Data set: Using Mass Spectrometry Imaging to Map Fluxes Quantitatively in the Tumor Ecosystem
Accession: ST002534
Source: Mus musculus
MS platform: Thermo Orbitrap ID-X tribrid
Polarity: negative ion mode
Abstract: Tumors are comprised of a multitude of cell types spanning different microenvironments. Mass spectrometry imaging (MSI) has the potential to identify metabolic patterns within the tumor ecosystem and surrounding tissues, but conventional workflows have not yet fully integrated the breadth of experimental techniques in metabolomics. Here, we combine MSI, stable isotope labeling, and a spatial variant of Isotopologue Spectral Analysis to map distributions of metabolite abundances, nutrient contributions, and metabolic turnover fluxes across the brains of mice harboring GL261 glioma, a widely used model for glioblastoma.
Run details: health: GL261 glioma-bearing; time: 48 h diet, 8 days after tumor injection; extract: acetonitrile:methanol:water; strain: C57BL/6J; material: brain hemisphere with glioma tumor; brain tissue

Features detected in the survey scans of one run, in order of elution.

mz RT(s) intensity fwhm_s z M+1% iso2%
524.260 322 1.6e3 7 - - -
157.037 324 3.3e4 9 - - -
176.028 324 2.7e4 9 - - -
73.030 324 1.8e4 11 - - -
146.082 324 1.2e4 6 - - -
83.014 324 8.7e3 9 - - -
160.098 324 8.0e3 11 - - -
119.050 324 7.8e3 11 - - -
220.119 324 7.7e3 11 - - -
347.103 324 6.6e3 15 - - -
93.035 324 6.2e3 9 - - -
348.087 324 4.5e3 9 - - -
469.206 324 4.0e3 7 - - -
178.109 324 3.3e3 11 - - -
80.975 324 2.7e3 15 - - -
383.122 324 2.6e3 7 - - -
133.014 324 2.5e3 9 - - -
318.142 324 2.0e3 7 - - -
218.079 324 1.6e3 13 - - -
333.050 324 1.5e3 7 - - -
290.089 326 5.8e3 13 - - -
116.035 326 4.0e3 26 - - -
158.119 328 4.5e3 11 - - -
121.030 328 3.8e3 15 - - -
74.991 328 3.2e3 16 - - -
341.073 328 2.2e3 9 - - -
512.164 330 1.3e4 9 - - -
114.936 330 8.7e3 45 - - -
99.045 330 2.7e3 13 - - -
144.103 330 1.6e3 7 - - -
116.007 330 1.5e3 9 - - -
87.008 331 2.4e4 5 1 10 -
175.018 331 1.3e4 12 - - -
130.931 331 8.6e3 22 - - -
157.124 331 7.4e3 22 - - -
113.024 331 6.0e3 22 - - -
221.801 331 2.3e3 14 - - -
294.029 331 2.2e3 13 - - -
76.969 333 3.1e4 14 - - -
351.049 333 3.0e4 7 - - -
350.049 333 2.5e4 9 - - -
484.132 333 1.8e4 9 1 18 -
132.868 333 1.6e4 14 - - -
234.992 333 1.5e4 11 - - -
351.047 333 1.5e4 7 - - -
125.900 333 1.4e4 22 - - -
99.009 333 1.4e4 43 - - -
173.495 333 1.3e4 14 - - -
71.014 333 1.2e4 16 - - -
125.899 333 8.3e3 22 - - -
212.835 333 8.0e3 9 - - -
175.014 333 6.7e3 14 - - -
365.036 333 6.7e3 7 - - -
127.897 333 6.4e3 18 - - -
132.929 333 5.4e3 56 - - -
196.867 333 5.4e3 9 - - -
98.025 333 5.4e3 43 - - -
116.934 333 5.0e3 27 - - -
130.087 333 5.0e3 71 - - -
102.020 333 4.8e3 9 - - -
351.043 333 4.8e3 11 - - -
194.869 333 4.7e3 12 - - -
175.082 333 4.5e3 7 - - -
174.967 333 4.2e3 9 - - -
389.013 333 4.1e3 11 - - -
483.125 333 4.0e3 7 - - -
510.184 333 3.9e3 7 - - -
127.004 333 3.8e3 11 - - -
201.021 333 3.7e3 11 - - -
175.043 333 3.3e3 9 - - -
175.040 333 3.2e3 9 - - -
223.799 333 3.0e3 12 - - -
215.838 333 2.9e3 9 - - -
230.067 333 2.9e3 13 - - -
143.108 333 2.8e3 47 - - -
203.834 333 2.8e3 20 - - -
174.333 333 2.7e3 14 - - -
171.103 333 2.5e3 16 - - -
165.034 333 2.1e3 9 - - -
341.109 333 2.1e3 11 - - -
136.862 333 2.1e3 22 - - -
82.030 333 2.0e3 22 - - -
216.830 333 2.0e3 18 - - -
96.960 333 1.9e3 30 - - -
205.833 333 1.9e3 9 - - -
175.003 333 1.8e3 16 - - -
87.008 335 3.1e4 12 - - -
358.046 335 2.7e4 9 - - -
253.002 335 2.7e4 11 - - -
367.052 335 2.2e4 18 1 13 -
174.015 335 2.2e4 14 - - -
105.936 335 1.7e4 27 - - -
372.031 335 1.6e4 11 - - -
385.062 335 1.3e4 18 1 18 -
85.030 335 1.0e4 16 - - -
365.090 335 9.3e3 9 - - -
393.013 335 7.5e3 9 - - -
134.865 335 7.1e3 14 - - -
107.934 335 6.9e3 25 - - -
134.866 335 6.7e3 12 - - -
278.999 335 6.5e3 12 - - -
214.833 335 6.0e3 9 - - -
437.021 335 5.5e3 7 - - -
175.008 335 5.0e3 9 - - -
175.038 335 4.6e3 9 - - -
136.863 335 3.9e3 16 - - -
74.991 335 3.8e3 16 - - -
123.901 335 3.8e3 25 - - -
121.041 335 3.6e3 30 - - -
434.953 335 3.6e3 16 - - -
375.003 335 3.2e3 9 - - -
386.113 335 3.0e3 9 - - -
87.764 335 2.0e3 9 - - -
175.046 335 2.0e3 9 - - -
72.993 335 1.8e3 14 - - -
175.005 335 1.8e3 12 - - -
175.720 335 1.8e3 14 - - -
278.002 335 1.6e3 18 - - -
197.007 337 1.3e4 18 - - -
156.946 337 1.0e4 11 - - -
174.957 337 8.6e3 29 - - -
77.970 337 8.3e3 12 - - -
102.056 337 8.2e3 16 - - -
112.988 337 6.0e3 29 - - -
78.967 337 5.9e3 26 - - -
92.022 337 5.9e3 13 - - -
174.014 337 5.6e3 16 - - -
175.034 337 5.1e3 14 - - -
93.019 337 4.6e3 22 - - -
87.004 337 4.1e3 108 - - -
257.007 337 3.9e3 9 - - -
170.997 337 3.0e3 24 - - -
80.965 337 2.9e3 43 - - -
562.145 337 2.4e3 11 - - -
175.052 337 2.3e3 9 - - -
191.056 337 2.0e3 18 - - -
358.035 337 1.9e3 7 - - -
557.057 337 1.8e3 9 - - -
110.025 337 1.7e3 48 - - -
173.046 337 1.6e3 64 - - -
173.496 339 1.0e4 20 - - -
175.036 339 6.8e3 14 - - -
92.026 339 3.4e3 47 - - -
148.040 339 3.3e3 136 - - -
171.139 339 2.3e3 45 - - -
195.051 340 1.9e4 7 - - -
159.030 340 6.3e3 7 - - -
131.035 340 6.1e3 9 - - -
157.014 340 4.5e3 15 - - -
173.093 340 4.2e3 9 - - -
99.020 340 3.1e3 14 - - -
253.093 340 3.0e3 11 - - -
189.040 340 2.6e3 15 - - -
94.992 340 1.8e3 7 - - -
288.120 342 1.6e4 11 - - -
356.976 342 7.6e3 18 - - -
88.040 342 6.5e3 11 - - -
100.986 342 5.5e3 9 - - -
219.051 342 2.2e3 15 - - -
193.014 342 2.2e3 8 - - -
274.950 342 2.1e3 20 - - -
355.980 342 2.0e3 22 - - -
386.114 342 1.6e3 7 - - -
263.071 344 9.2e3 11 - - -
572.082 344 8.0e3 11 - - -
194.940 344 5.4e3 9 - - -
330.980 344 4.2e3 13 - - -
71.014 344 3.5e3 12 - - -
116.928 346 3.3e4 8 - - -
195.051 346 3.3e4 8 1 7 -
91.021 346 2.2e4 45 - - -
99.926 346 8.9e3 8 - - -
75.009 346 5.2e3 8 - - -
99.009 346 4.4e3 17 - - -
87.004 346 3.6e3 13 - - -
87.045 346 3.2e3 19 - - -
237.062 346 3.1e3 13 - - -
115.040 346 3.1e3 24 - - -
203.054 346 2.1e3 11 - - -
148.033 346 1.8e3 8 - - -
94.001 346 1.7e3 77 - - -
112.052 348 2.3e4 31 - - -
159.030 348 1.4e4 12 1 5 -
194.940 348 1.1e4 8 - - -
174.957 348 1.0e4 13 - - -
173.958 348 8.2e3 12 - - -
155.947 348 7.8e3 8 - - -
174.041 348 7.2e3 10 - - -
336.899 348 7.1e3 12 1 24 -
292.892 348 7.1e3 10 - - -
134.047 348 7.0e3 8 - - -
100.986 348 6.4e3 10 - - -
157.123 348 6.2e3 21 - - -
310.902 348 5.7e3 10 - - -
117.929 348 4.8e3 12 - - -
276.932 348 4.5e3 12 - - -
234.923 348 2.9e3 26 - - -
166.957 348 2.8e3 12 - - -
201.040 348 2.6e3 21 - - -
134.973 348 2.5e3 10 - - -
111.020 348 2.2e3 10 - - -
258.921 348 2.2e3 12 - - -
234.932 348 2.2e3 10 - - -
244.067 348 2.2e3 8 - - -
414.877 348 2.1e3 8 - - -
474.843 348 1.9e3 10 - - -
382.996 348 1.9e3 10 - - -
93.009 348 1.9e3 12 - - -
335.902 348 1.8e3 8 - - -
396.866 348 1.7e3 10 - - -
235.954 350 2.9e4 12 - - -
95.980 350 2.8e4 13 1 12 -
232.925 350 1.9e4 10 - - -
96.977 350 1.9e4 21 - - -
157.014 350 1.4e4 12 - - -
104.043 350 8.8e3 24 - - -
239.077 350 7.7e3 10 - - -
156.944 350 6.3e3 10 - - -
176.929 350 5.6e3 8 - - -
199.025 350 4.9e3 15 - - -
174.955 350 4.8e3 12 - - -
132.030 350 4.7e3 13 - - -
78.967 350 4.1e3 10 - - -
144.975 350 4.0e3 12 - - -
91.040 350 3.9e3 30 - - -
149.045 350 3.5e3 10 - - -
313.931 350 3.3e3 8 - - -
188.056 350 3.1e3 15 - - -
236.953 350 2.7e3 8 - - -
193.035 350 2.6e3 12 - - -
192.911 350 2.5e3 10 - - -
233.924 350 2.2e3 10 - - -
114.934 350 2.2e3 10 - - -
431.105 350 2.2e3 8 - - -
364.985 350 2.0e3 10 - - -
119.035 350 1.9e3 28 - - -
163.025 350 1.9e3 21 - - -
239.140 350 1.8e3 12 - - -
153.017 350 1.7e3 10 - - -
255.228 350 1.6e3 12 - - -
160.949 350 1.6e3 15 - - -
89.024 352 2.8e4 27 - - -
383.114 352 2.6e4 10 1 10 -
272.883 352 6.1e3 10 - - -
302.073 352 5.9e3 10 - - -
179.056 352 5.7e3 13 - - -
201.040 352 4.1e3 16 - - -
267.072 352 3.5e3 15 - - -
242.052 352 3.2e3 8 - - -
168.043 352 2.8e3 8 - - -
241.012 352 2.7e3 10 - - -
421.028 352 2.5e3 10 - - -
297.973 354 2.4e4 8 - - -
266.940 354 1.3e4 8 - - -
231.099 354 8.9e3 10 - - -
364.092 354 8.0e3 6 - - -
188.962 354 7.9e3 10 - - -
147.028 354 6.7e3 15 - - -
195.906 354 5.8e3 13 - - -
217.035 354 5.7e3 17 - - -
375.950 354 5.2e3 8 - - -
351.070 354 3.9e3 8 - - -
508.131 354 3.7e3 6 - - -
377.002 354 2.2e3 8 - - -
300.039 354 2.2e3 9 - - -
344.917 354 2.0e3 8 - - -
211.025 354 1.9e3 10 - - -
125.006 356 7.6e3 6 - - -
106.980 356 4.8e3 8 - - -
169.014 356 1.9e3 9 - - -
141.019 356 1.6e3 10 - - -
196.895 358 7.5e3 12 - - -
222.977 358 5.2e3 12 - - -
210.910 359 5.7e3 12 - - -
611.045 359 4.2e3 11 - - -
127.006 359 3.8e3 7 - - -
124.000 359 3.6e3 16 - - -
207.990 359 2.8e3 18 - - -
335.095 359 2.6e3 16 - - -
112.989 359 1.8e3 11 - - -
124.003 361 2.3e4 14 - - -
749.074 361 8.2e3 12 1 46 79
346.037 361 6.5e3 9 - - -
124.015 361 3.9e3 14 - - -
424.034 361 3.4e3 11 - - -
161.045 363 2.9e4 7 - - -
749.083 363 2.1e4 9 1 18 31
249.016 363 2.1e4 7 1 28 -
202.072 363 1.8e4 12 - - -
874.096 363 9.2e3 7 - - -
486.030 363 7.7e3 7 - - -
124.016 363 7.2e3 14 - - -
149.986 363 6.0e3 9 - - -
93.973 363 5.6e3 9 - - -
123.998 363 5.2e3 10 - - -
123.995 363 4.9e3 10 - - -
708.079 363 4.0e3 7 - - -
521.035 363 3.7e3 11 - - -
368.036 363 3.1e3 12 - - -
80.123 363 2.8e3 10 - - -
403.556 363 2.5e3 12 - - -
846.116 365 2.7e4 7 - - -
125.004 365 2.7e4 12 - - -
271.004 365 2.1e4 18 - - -
458.050 365 1.6e4 12 - - -
134.047 365 1.3e4 16 - - -
167.997 365 1.3e4 9 - - -
236.000 365 1.3e4 12 - - -
818.135 365 1.1e4 7 - - -
86.514 365 7.5e3 12 - - -
694.123 365 5.3e3 9 - - -
783.604 365 5.0e3 5 - - -
123.594 365 3.2e3 12 - - -
736.061 365 3.2e3 11 - - -
493.053 365 3.0e3 12 - - -
129.056 365 2.8e3 61 - - -
128.007 365 2.7e3 10 - - -
211.001 365 2.5e3 9 - - -
80.975 365 2.4e3 24 - - -
143.035 365 2.3e3 29 - - -
861.073 365 2.1e3 9 - - -
424.031 365 1.8e3 16 - - -
506.126 366 2.4e4 7 - - -
631.142 366 1.6e4 7 - - -
603.160 366 1.4e4 10 - - -
124.002 366 1.1e4 16 - - -
164.000 366 6.6e3 20 - - -
124.013 366 6.4e3 12 - - -
124.001 366 5.9e3 9 - - -
728.178 366 5.8e3 7 - - -
96.969 366 5.2e3 9 - - -
123.973 366 4.6e3 14 - - -
853.191 366 4.2e3 7 - - -
124.014 366 4.1e3 14 - - -
123.996 366 3.7e3 16 - - -
124.018 366 3.5e3 9 - - -
130.051 368 2.4e4 12 - - -
152.996 368 2.1e4 7 - - -
103.038 368 5.5e3 22 - - -
145.050 368 4.7e3 26 - - -
664.118 370 1.7e4 12 1 37 -
226.049 370 1.2e4 10 - - -
75.962 370 1.0e4 7 - - -
172.010 370 7.4e3 7 - - -
239.115 370 4.4e3 9 - - -
99.045 370 2.5e3 7 - - -
145.014 371 2.3e4 12 - - -
432.094 371 2.3e4 12 - - -
563.178 371 1.9e4 9 - - -
181.027 371 1.4e4 9 - - -
255.077 371 1.2e4 5 - - -
511.161 371 1.1e4 7 - - -
316.117 371 1.0e4 9 - - -
277.059 371 8.9e3 9 - - -
653.140 371 8.8e3 10 - - -
96.970 371 8.2e3 7 - - -
104.043 371 7.4e3 10 - - -
241.072 371 6.8e3 9 - - -
78.967 371 6.0e3 28 - - -
477.126 371 4.9e3 7 - - -
191.056 371 4.5e3 19 - - -
125.001 371 4.2e3 7 - - -
179.056 371 3.4e3 19 - - -
386.146 373 3.2e4 7 - - -
218.067 373 2.9e4 10 - - -
306.063 373 1.8e4 8 - - -
283.114 373 1.7e4 8 - - -
95.980 373 1.6e4 15 - - -
112.986 373 1.6e4 34 - - -
123.902 373 1.3e4 12 - - -
152.044 373 8.2e3 10 - - -
293.176 373 8.0e3 19 - - -
125.018 373 8.0e3 8 - - -
157.123 373 7.7e3 34 - - -
228.081 373 6.9e3 10 - - -
75.009 373 6.9e3 15 - - -
177.040 373 5.9e3 10 - - -
121.029 373 5.8e3 10 - - -
153.532 373 5.6e3 10 - - -
167.011 373 3.2e3 9 - - -
215.019 373 3.1e3 23 - - -
116.035 373 2.8e3 27 - - -
101.061 373 2.5e3 39 - - -
111.020 373 2.4e3 35 - - -
175.025 375 3.3e4 7 - - -
324.094 375 3.1e4 12 1 11 -
173.496 375 2.5e4 8 - - -
699.284 375 1.8e4 7 - - -
76.519 375 1.7e4 12 - - -
288.066 375 1.4e4 12 - - -
328.059 375 1.3e4 15 - - -
83.025 375 8.0e3 10 - - -
105.936 375 8.0e3 7 - - -
89.037 375 6.5e3 10 - - -
437.147 375 6.4e3 7 - - -
271.061 375 6.4e3 10 - - -
219.051 375 6.1e3 14 - - -
92.022 375 5.8e3 32 - - -
98.025 375 5.8e3 34 - - -
114.936 375 5.3e3 8 - - -
